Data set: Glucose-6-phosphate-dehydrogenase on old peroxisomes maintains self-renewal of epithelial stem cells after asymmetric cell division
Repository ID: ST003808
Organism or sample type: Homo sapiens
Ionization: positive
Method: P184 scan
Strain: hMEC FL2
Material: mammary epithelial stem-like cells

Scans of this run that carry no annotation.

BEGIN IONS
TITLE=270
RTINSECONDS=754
734.800 9
760.700 77
761.800 44
762.800 11
787.000 100
787.800 46
788.900 9
END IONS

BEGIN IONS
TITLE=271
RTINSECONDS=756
734.700 5
760.800 88
761.900 41
762.900 9
786.800 100
787.700 41
788.900 8
END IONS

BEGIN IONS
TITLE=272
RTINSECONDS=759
760.700 100
761.900 38
762.700 11
786.600 90
787.800 45
788.900 12
END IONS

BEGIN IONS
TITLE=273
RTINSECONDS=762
734.800 5
760.600 100
761.800 23
762.900 5
786.900 93
787.600 25
788.800 12
END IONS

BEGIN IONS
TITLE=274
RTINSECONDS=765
734.800 8
760.900 68
761.900 47
762.900 12
786.900 100
787.800 54
788.900 20
END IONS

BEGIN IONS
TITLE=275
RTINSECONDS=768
734.800 7
760.800 100
761.800 36
762.700 8
786.700 100
787.800 62
788.900 9
END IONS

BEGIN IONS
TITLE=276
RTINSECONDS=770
734.700 5
753.800 5
760.800 73
761.800 55
762.800 12
786.900 100
787.700 68
788.800 14
812.700 5
END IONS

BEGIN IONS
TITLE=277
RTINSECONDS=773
732.800 5
734.900 7
760.700 60
761.700 32
762.900 7
786.900 100
787.600 36
788.900 10
812.800 5
END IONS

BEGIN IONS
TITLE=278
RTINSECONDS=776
760.800 50
761.800 26
762.800 8
786.800 100
787.800 23
788.900 9
812.600 4
END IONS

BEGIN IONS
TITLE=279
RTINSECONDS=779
734.600 6
760.800 69
761.600 41
762.700 9
786.600 100
787.900 42
788.800 17
812.700 4
END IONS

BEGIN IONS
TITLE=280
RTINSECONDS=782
734.900 9
735.800 5
753.800 5
760.600 100
761.800 26
762.700 8
786.800 95
787.800 63
788.900 9
812.900 4
END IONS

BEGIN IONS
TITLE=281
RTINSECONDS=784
753.700 4
760.600 100
761.800 39
762.700 12
786.700 73
787.900 25
788.900 9
END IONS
